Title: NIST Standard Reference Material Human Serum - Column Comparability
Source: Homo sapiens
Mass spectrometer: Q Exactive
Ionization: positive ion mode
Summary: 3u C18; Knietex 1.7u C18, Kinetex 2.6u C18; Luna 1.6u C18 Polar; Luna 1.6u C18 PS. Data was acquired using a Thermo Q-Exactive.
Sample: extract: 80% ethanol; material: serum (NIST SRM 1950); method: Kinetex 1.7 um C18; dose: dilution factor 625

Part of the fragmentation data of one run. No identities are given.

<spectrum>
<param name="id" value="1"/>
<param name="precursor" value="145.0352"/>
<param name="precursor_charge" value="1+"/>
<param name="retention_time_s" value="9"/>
<mz>122.0192 121.9661 120.9809 102.9703 97.0077 84.9598 62.9294</mz>
<i>710 301 188 314 69 1000 54</i>
</spectrum>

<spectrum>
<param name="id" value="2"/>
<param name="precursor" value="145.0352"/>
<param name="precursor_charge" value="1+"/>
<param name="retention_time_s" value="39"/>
<mz>122.0193 121.9662 120.9809 102.9703 97.0077 84.9598 62.9294 56.9653</mz>
<i>811 305 192 283 69 1000 52 46</i>
</spectrum>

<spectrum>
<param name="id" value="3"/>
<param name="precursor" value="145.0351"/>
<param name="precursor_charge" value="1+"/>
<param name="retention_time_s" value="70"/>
<mz>122.0191 121.9660 120.9807 102.9702 97.0075 84.9597 62.9294 56.9652</mz>
<i>753 293 188 292 62 1000 40 41</i>
</spectrum>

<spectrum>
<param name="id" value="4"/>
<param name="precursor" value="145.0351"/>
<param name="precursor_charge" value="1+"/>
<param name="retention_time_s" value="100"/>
<mz>122.0192 121.9661 120.9808 102.9702 97.0075 84.9598 62.9294 56.9652</mz>
<i>725 278 188 293 64 1000 49 45</i>
</spectrum>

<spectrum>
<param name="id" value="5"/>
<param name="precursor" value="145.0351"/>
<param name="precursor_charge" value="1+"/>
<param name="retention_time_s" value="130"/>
<mz>122.0192 121.9661 120.9807 102.9702 97.0076 84.9598 62.9294</mz>
<i>751 252 181 297 57 1000 44</i>
</spectrum>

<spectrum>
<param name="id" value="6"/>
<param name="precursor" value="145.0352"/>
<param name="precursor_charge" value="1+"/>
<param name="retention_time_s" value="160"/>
<mz>122.0193 121.9662 120.9809 102.9703 97.0076 84.9598 56.9653</mz>
<i>740 239 193 300 64 1000 40</i>
</spectrum>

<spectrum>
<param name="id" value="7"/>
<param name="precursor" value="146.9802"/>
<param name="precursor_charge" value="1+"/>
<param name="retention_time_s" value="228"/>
<mz>146.9806 142.0253 124.0149 123.9644 122.0191 105.9538 97.0077 88.9526 84.9598 64.9276</mz>
<i>52 53 310 1000 60 68 68 47 74 190</i>
</spectrum>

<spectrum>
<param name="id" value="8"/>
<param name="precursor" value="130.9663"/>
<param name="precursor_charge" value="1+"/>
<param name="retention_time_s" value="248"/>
<mz>122.0192 113.9636 97.0094 96.0092 90.9476 88.0231 88.0042 87.0041 77.9988 72.9373</mz>
<i>43 345 123 157 50 110 151 1000 49 86</i>
</spectrum>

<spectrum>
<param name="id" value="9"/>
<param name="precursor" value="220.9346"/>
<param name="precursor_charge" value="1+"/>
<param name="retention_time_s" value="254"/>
<mz>198.0011 174.9853 163.7078 97.2760 90.9765 83.1452 69.7862 56.4624</mz>
<i>104 255 64 57 1000 54 47 42</i>
</spectrum>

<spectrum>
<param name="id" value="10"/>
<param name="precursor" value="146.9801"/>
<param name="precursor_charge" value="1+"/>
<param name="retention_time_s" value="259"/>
<mz>146.9804 142.0257 124.0149 123.9643 122.0192 105.9535 84.9598 64.9275</mz>
<i>49 48 254 1000 45 72 50 164</i>
</spectrum>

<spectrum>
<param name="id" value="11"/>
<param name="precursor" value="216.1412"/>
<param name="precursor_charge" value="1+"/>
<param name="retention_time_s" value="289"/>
<mz>216.1417 176.1467 174.9535 157.0262 151.9378 92.0528 92.0280 73.0478</mz>
<i>1000 104 62 365 369 73 51 46</i>
</spectrum>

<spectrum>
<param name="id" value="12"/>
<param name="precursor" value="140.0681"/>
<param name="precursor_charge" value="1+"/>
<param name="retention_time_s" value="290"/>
<mz>140.0682 116.9735 116.9647 116.0021 114.0891 97.9912 74.0967 56.9653</mz>
<i>708 96 90 45 42 48 388 1000</i>
</spectrum>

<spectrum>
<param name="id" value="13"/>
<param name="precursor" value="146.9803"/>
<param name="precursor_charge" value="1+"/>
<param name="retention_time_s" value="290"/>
<mz>146.9804 142.0256 124.0149 123.9644 122.0194 105.9538 84.9598 64.9276</mz>
<i>50 47 228 1000 43 71 45 175</i>
</spectrum>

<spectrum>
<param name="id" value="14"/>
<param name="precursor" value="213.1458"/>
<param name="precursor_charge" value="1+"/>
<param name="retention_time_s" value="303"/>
<mz>213.1434 195.1315 149.9402 145.0428 143.9976 131.9301 129.0479 90.9036 88.9527 88.0756 83.0216</mz>
<i>1000 170 826 81 48 211 53 83 52 398 54</i>
</spectrum>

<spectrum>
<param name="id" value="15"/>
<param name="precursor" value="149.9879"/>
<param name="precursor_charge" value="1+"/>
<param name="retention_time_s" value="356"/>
<mz>144.9823 140.9516 132.0033 131.9741 128.0192 126.9722 125.9614 122.0192 118.0351 113.9637 105.9633 105.0033 100.0244 99.0034 96.0094 88.0235 87.0041 86.0259 86.0064 67.9353</mz>
<i>203 178 49 275 265 257 47 441 46 272 53 88 147 187 110 43 1000 46 139 285</i>
</spectrum>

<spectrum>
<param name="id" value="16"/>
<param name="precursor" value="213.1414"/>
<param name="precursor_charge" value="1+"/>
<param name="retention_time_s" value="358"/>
<mz>213.1419 172.9566 167.9514 149.9403 145.0431 131.9296 129.0485 91.9249 90.9035 88.9529 88.0757</mz>
<i>313 49 70 1000 114 280 94 44 55 43 285</i>
</spectrum>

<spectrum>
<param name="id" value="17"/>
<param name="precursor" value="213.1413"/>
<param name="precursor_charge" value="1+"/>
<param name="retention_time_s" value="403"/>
<mz>213.1417 167.9506 149.9404 148.9686 145.0425 131.9293 129.0480 88.9525 88.0758</mz>
<i>385 70 1000 42 128 271 42 41 268</i>
</spectrum>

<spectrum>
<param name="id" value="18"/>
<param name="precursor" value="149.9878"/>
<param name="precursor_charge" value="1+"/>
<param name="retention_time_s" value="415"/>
<mz>146.0296 144.9827 140.9514 131.9741 128.0191 126.9717 122.0193 113.9636 111.9681 110.0837 109.0759 105.9630 105.0334 105.0032 100.0241 96.0092 87.0041 86.0257 86.0065 77.9987 67.9352</mz>
<i>40 162 167 222 224 157 210 305 51 52 52 82 48 94 128 188 1000 51 161 46 311</i>
</spectrum>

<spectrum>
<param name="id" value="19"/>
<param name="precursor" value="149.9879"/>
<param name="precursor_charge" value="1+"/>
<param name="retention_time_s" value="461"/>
<mz>144.9823 140.9513 131.9742 128.0187 126.9719 113.9637 110.0838 110.0198 109.0760 100.0244 96.0092 87.0041 86.0063 67.9351</mz>
<i>117 142 208 114 176 328 101 64 97 72 199 1000 185 233</i>
</spectrum>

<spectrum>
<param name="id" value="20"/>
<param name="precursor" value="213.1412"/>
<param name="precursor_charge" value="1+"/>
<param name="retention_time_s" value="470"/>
<mz>213.1419 172.9559 167.9512 149.9403 145.0428 131.9297 90.9030 88.0758</mz>
<i>402 96 43 1000 48 288 87 198</i>
</spectrum>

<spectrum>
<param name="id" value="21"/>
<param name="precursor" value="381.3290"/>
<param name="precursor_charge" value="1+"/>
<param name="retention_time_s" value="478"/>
<mz>381.3301 343.6899 293.1169 290.0724 265.2697 264.2680 163.0922 145.0431 129.0484 121.1017 88.8756</mz>
<i>1000 79 72 77 77 114 74 122 104 83 55</i>
</spectrum>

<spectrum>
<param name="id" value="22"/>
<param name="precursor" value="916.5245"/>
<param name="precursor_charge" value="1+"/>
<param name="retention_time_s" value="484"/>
<mz>780.5424 709.9541 597.4879 451.1830 203.8013 192.0347 184.0734 146.9817 86.0965 57.0707</mz>
<i>87 76 132 79 66 60 84 1000 346 65</i>
</spectrum>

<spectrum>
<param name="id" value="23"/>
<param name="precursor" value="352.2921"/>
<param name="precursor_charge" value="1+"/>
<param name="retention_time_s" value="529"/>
<mz>306.9050 265.2715 264.2683 184.0732 124.9996 86.0965 85.1010</mz>
<i>109 56 466 1000 52 202 41</i>
</spectrum>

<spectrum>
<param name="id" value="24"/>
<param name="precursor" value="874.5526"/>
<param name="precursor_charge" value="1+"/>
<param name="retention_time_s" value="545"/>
<mz>623.4986 184.0732 146.9817 86.0964</mz>
<i>124 1000 512 319</i>
</spectrum>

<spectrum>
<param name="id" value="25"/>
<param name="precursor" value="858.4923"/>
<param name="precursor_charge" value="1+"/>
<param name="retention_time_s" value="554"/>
<mz>502.3280 478.3294 283.9983 240.0079 184.0732 146.9816 124.9997 86.0964</mz>
<i>239 88 104 64 1000 75 153 500</i>
</spectrum>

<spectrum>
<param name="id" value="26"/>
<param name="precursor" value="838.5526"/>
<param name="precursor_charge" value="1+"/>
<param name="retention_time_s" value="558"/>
<mz>655.4893 185.0768 184.0732 146.9817 124.9999 86.0965</mz>
<i>89 108 1000 140 78 274</i>
</spectrum>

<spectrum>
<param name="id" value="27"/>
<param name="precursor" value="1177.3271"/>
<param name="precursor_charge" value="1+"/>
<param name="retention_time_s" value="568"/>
<mz>184.0731 146.9817 124.9997 86.0964</mz>
<i>1000 302 90 489</i>
</spectrum>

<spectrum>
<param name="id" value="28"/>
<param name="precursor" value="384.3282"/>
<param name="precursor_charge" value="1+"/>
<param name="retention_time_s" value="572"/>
<mz>384.3293 338.3438 184.0741 92.0526</mz>
<i>1000 50 258 99</i>
</spectrum>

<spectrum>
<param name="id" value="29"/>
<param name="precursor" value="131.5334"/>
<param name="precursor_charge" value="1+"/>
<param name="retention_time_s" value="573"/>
<mz>117.9594 116.9720 115.9640 113.9636 111.0202 106.0147 98.0071 97.0095 96.0092 89.0019 88.0042 87.0041</mz>
<i>51 58 231 130 47 46 158 716 54 220 1000 412</i>
</spectrum>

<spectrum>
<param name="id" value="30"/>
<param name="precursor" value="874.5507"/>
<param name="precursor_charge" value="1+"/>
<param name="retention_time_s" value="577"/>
<mz>649.1531 644.1593 595.7143 513.7014 311.2956 218.8958 184.0732 146.9815 131.1445 86.0962 86.0917 57.8957</mz>
<i>49 51 50 54 57 47 1000 567 41 356 53 41</i>
</spectrum>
